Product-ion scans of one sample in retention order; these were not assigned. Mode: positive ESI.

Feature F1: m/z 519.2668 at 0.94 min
m/z 132.099 (6); 144.079 (4); 146.060 (8); 147.064 (3); 159.092 (5); 160.072 (3); 181.098 (7); 188.070 (100); 189.074 (13); 192.064 (9); 205.096 (21); 209.090 (6); 227.103 (5); 228.088 (5); 229.154 (9); 230.138 (7); 245.115 (4); 277.117 (4); 339.201 (4); 340.184 (7); 355.186 (6); 418.192 (4); 435.223 (3); 465.232 (3); 466.212 (4); 483.242 (13); 484.238 (7); 501.256 (9)

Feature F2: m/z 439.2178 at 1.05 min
m/z 114.102 (7); 119.046 (3); 120.078 (3); 147.044 (100); 148.047 (5); 218.116 (10); 253.118 (3); 260.134 (4); 277.166 (14); 309.099 (3); 439.221 (56)

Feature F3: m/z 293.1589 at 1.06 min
m/z 84.044 (4); 86.097 (3); 119.050 (15); 120.080 (16); 129.113 (4); 136.077 (5); 147.044 (100); 147.125 (5); 148.047 (11); 150.092 (4); 164.093 (13); 164.981 (4); 165.053 (8); 166.084 (4); 200.082 (5); 216.099 (4); 230.141 (4); 234.110 (3); 275.148 (5); 293.156 (6)

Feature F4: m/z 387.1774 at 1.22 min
m/z 86.097 (5); 98.095 (4); 116.070 (4); 128.108 (4); 134.060 (4); 134.096 (12); 161.108 (10); 162.111 (3); 164.109 (10); 168.102 (3); 170.080 (5); 194.082 (4); 194.120 (6); 197.130 (6); 203.022 (3); 212.130 (10); 226.123 (4); 229.156 (9); 230.139 (100); 242.100 (6); 248.149 (5); 258.130 (4); 287.141 (4); 303.135 (8); 307.167 (33); 333.150 (5); 355.188 (30); 373.196 (6)

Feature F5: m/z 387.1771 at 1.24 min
m/z 85.030 (4); 108.044 (3); 116.072 (10); 134.095 (15); 136.110 (4); 164.105 (9); 170.082 (5); 197.131 (4); 212.129 (15); 229.151 (6); 230.138 (100); 231.149 (3); 242.100 (5); 243.141 (3); 248.148 (12); 303.134 (11); 304.143 (3); 307.165 (23); 333.143 (6); 337.171 (4); 355.188 (19); 373.194 (4)

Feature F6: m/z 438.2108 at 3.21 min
m/z 97.027 (4); 98.058 (10); 114.101 (9); 120.081 (5); 127.041 (4); 131.130 (21); 132.133 (4); 157.109 (17); 198.092 (4); 211.098 (8); 237.090 (6); 247.075 (5); 247.137 (8); 263.070 (15); 265.086 (53); 266.089 (15); 268.146 (4); 276.158 (100); 291.064 (41); 292.070 (10); 336.163 (4); 357.183 (15); 362.144 (4); 395.208 (32); 396.214 (8); 404.157 (7); 421.188 (10); 438.210 (27)

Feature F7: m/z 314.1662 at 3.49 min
m/z 105.033 (16); 130.999 (7); 147.043 (13); 147.125 (17); 149.008 (8); 149.059 (100); 150.065 (13); 165.054 (12); 167.024 (7); 173.103 (10); 211.090 (6); 238.042 (5); 239.045 (6); 263.069 (5); 293.081 (6); 298.203 (7); 307.099 (8); 308.066 (9)

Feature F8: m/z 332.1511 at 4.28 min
m/z 105.032 (18); 141.070 (5); 144.083 (5); 149.012 (7); 149.059 (100); 150.059 (5); 156.079 (14); 165.068 (5); 168.081 (6); 180.078 (5); 184.074 (6); 186.094 (8); 196.114 (8); 212.099 (7); 213.067 (5); 224.106 (23); 226.120 (9); 230.120 (11); 231.076 (14); 236.110 (6); 242.116 (27); 254.117 (30); 268.134 (7); 270.111 (5); 272.128 (36); 273.135 (8); 284.125 (10); 332.154 (7)

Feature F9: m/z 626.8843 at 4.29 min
m/z 70.066 (9); 86.097 (13); 157.129 (5); 183.148 (43); 185.132 (7); 185.164 (22); 211.144 (36); 212.142 (5); 213.162 (10); 241.131 (6); 282.182 (21); 300.193 (6); 356.150 (4); 432.251 (7); 477.995 (4); 520.808 (52); 521.310 (35); 521.808 (14); 522.316 (5); 531.326 (25); 532.328 (12); 541.012 (8); 542.016 (12); 559.019 (4); 560.020 (5); 623.029 (41); 624.034 (100); 625.042 (12)

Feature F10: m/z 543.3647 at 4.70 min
m/z 150.091 (18); 167.115 (8); 176.104 (16); 180.103 (5); 215.178 (5); 257.188 (8); 326.244 (15); 328.263 (13); 329.264 (9); 337.109 (6); 345.256 (7); 346.272 (7); 423.301 (100); 424.300 (29); 425.309 (7); 435.299 (12); 441.312 (21); 442.312 (8); 443.328 (7); 453.316 (18); 454.317 (7); 459.320 (6); 471.320 (17); 472.328 (12); 489.332 (12); 507.339 (28); 508.342 (5); 525.350 (13)

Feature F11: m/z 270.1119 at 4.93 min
m/z 105.035 (6); 115.054 (9); 131.000 (7); 141.068 (4); 149.013 (13); 155.073 (3); 165.071 (35); 166.073 (6); 167.022 (7); 167.071 (13); 180.080 (22); 181.084 (5); 182.096 (100); 183.102 (11); 195.017 (4); 210.088 (25); 211.093 (3); 242.117 (10)

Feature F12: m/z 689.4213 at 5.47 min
m/z 150.090 (3); 175.148 (9); 241.194 (3); 259.207 (4); 328.265 (4); 330.277 (5); 347.308 (5); 359.301 (4); 425.317 (100); 426.320 (34); 427.321 (5); 437.320 (11); 438.323 (3); 455.327 (33); 456.333 (10); 473.336 (11); 491.349 (11); 492.351 (4); 509.365 (5); 617.384 (8); 618.383 (6); 635.391 (6); 636.396 (3); 653.401 (15); 654.404 (7); 671.412 (14); 672.416 (6); 689.420 (7)

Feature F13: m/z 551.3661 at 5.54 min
m/z 184.074 (3); 387.206 (4); 387.297 (11); 388.302 (3); 389.314 (3); 399.301 (3); 429.310 (100); 430.311 (26); 431.321 (17); 432.324 (5); 513.318 (5); 549.350 (73); 551.358 (9)

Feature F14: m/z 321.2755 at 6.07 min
m/z 127.071 (3); 139.073 (4); 209.151 (100); 210.154 (11); 321.276 (13)

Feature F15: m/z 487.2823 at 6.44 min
m/z 86.095 (3); 104.107 (42); 146.980 (19); 149.013 (3); 167.022 (3); 180.957 (3); 184.072 (6); 211.205 (2); 216.979 (3); 228.969 (6); 246.978 (18); 285.243 (25); 286.243 (5); 296.948 (2); 387.190 (4); 391.231 (2); 397.159 (10); 409.166 (3); 415.167 (8); 416.180 (3); 431.216 (100); 432.222 (16); 439.173 (3); 450.300 (10); 451.302 (3); 457.745 (4); 468.318 (3); 487.283 (2)

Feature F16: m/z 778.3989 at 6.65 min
m/z 122.061 (5); 140.070 (6); 152.070 (15); 170.080 (5); 188.092 (8); 206.101 (4); 220.037 (9); 294.076 (8); 313.274 (87); 314.277 (17); 350.143 (7); 368.153 (3); 437.197 (4); 454.294 (3); 514.293 (19); 515.294 (3); 532.303 (100); 533.309 (28); 534.310 (6); 562.314 (20); 563.316 (6); 580.326 (8); 581.330 (4); 616.347 (3); 724.369 (5); 742.376 (4); 760.387 (4); 778.396 (7)

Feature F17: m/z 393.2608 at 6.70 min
m/z 184.075 (5); 240.098 (11); 337.199 (10); 393.261 (100)

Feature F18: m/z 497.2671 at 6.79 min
m/z 120.965 (3); 154.939 (2); 172.952 (2); 184.073 (3); 192.958 (2); 195.003 (6); 210.970 (2); 228.976 (4); 246.992 (4); 308.946 (3); 337.206 (10); 337.274 (25); 338.204 (3); 338.277 (5); 364.971 (2); 377.268 (3); 417.174 (3); 439.225 (8); 455.187 (10); 456.190 (5); 457.232 (61); 458.234 (9); 473.199 (100); 474.202 (25); 475.202 (6); 477.190 (3); 491.212 (3); 495.319 (3)

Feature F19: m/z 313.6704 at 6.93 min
m/z 86.098 (11); 104.105 (24); 105.034 (30); 112.990 (13); 124.998 (45); 130.025 (7); 131.000 (19); 136.929 (12); 139.032 (10); 149.012 (11); 149.059 (60); 150.064 (6); 167.021 (13); 181.025 (12); 184.073 (100); 198.969 (26); 216.977 (15); 228.973 (6); 240.099 (43); 241.102 (10); 258.039 (7); 295.191 (25)

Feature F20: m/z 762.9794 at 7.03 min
m/z 86.097 (5); 104.107 (100); 105.110 (6); 184.073 (15); 240.102 (2); 313.274 (6); 359.179 (5); 459.248 (13); 478.260 (3); 478.328 (18); 479.334 (5); 485.777 (12); 486.276 (7); 486.781 (2); 496.340 (17); 497.345 (6); 510.354 (5); 515.313 (59); 515.815 (38); 516.316 (10); 516.820 (2); 517.312 (2); 518.320 (15); 519.331 (3); 534.287 (4); 555.179 (2); 614.254 (2); 762.980 (39)

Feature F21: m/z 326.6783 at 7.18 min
m/z 86.098 (9); 104.108 (22); 112.992 (23); 124.999 (9); 131.002 (23); 136.933 (5); 139.032 (6); 149.009 (10); 154.942 (6); 158.039 (13); 162.946 (7); 167.043 (9); 172.954 (7); 180.957 (9); 184.073 (100); 185.077 (7); 198.966 (13); 210.966 (11); 216.977 (11); 228.977 (20); 240.100 (12); 244.028 (5); 255.001 (5); 258.041 (5); 281.155 (6); 296.059 (10); 314.071 (5); 321.214 (8)

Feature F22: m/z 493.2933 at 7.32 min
m/z 86.097 (3); 104.107 (18); 124.997 (5); 135.116 (4); 155.010 (10); 184.074 (100); 185.077 (5); 258.108 (4); 265.255 (3); 313.278 (4); 339.290 (12); 340.293 (4); 478.328 (4); 479.338 (3)

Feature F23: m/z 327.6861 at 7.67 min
m/z 104.107 (32); 112.991 (30); 125.000 (10); 131.001 (38); 136.932 (13); 149.011 (26); 158.039 (7); 163.016 (9); 167.044 (13); 180.955 (13); 184.072 (100); 185.076 (8); 190.964 (12); 198.969 (11); 210.969 (9); 216.975 (12); 228.980 (19); 240.098 (14); 246.990 (7); 258.039 (8); 310.306 (8)

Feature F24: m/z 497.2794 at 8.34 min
m/z 184.074 (26); 331.213 (3); 441.220 (30); 442.220 (9); 494.569 (60); 495.353 (3); 495.569 (33); 497.281 (100)

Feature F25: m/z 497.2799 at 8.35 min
m/z 104.106 (9); 184.072 (32); 313.204 (4); 313.273 (4); 331.214 (5); 365.176 (4); 385.157 (4); 441.217 (27); 442.228 (5); 494.565 (78); 495.317 (4); 495.571 (41); 497.280 (100)

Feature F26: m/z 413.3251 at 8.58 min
m/z 132.099 (3); 319.193 (5); 337.205 (33); 338.207 (5); 410.467 (3); 413.322 (100)

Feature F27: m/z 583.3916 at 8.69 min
m/z 447.293 (3); 583.392 (100)

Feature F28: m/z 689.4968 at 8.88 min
m/z 337.238 (13); 338.239 (3); 393.261 (5); 394.258 (2); 687.483 (13); 689.496 (100)

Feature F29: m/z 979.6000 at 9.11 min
m/z 261.220 (1); 262.228 (1); 335.264 (2); 336.261 (1); 337.273 (2); 338.281 (1); 350.166 (1); 489.277 (1); 489.778 (1); 616.504 (2); 617.503 (1); 683.361 (3); 684.368 (1); 699.357 (2); 700.360 (1); 742.522 (1); 977.602 (1); 979.598 (100)

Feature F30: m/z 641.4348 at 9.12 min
m/z 153.005 (3); 389.247 (3); 505.334 (3); 597.408 (3); 639.386 (3); 639.411 (4); 641.435 (100)

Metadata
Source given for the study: food metagenome
Acquired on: maXis
Method: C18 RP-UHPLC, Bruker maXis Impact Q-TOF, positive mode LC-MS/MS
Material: food and beverage
Extract: ethanol
Study: Global Foodomics dataset 3500
MassIVE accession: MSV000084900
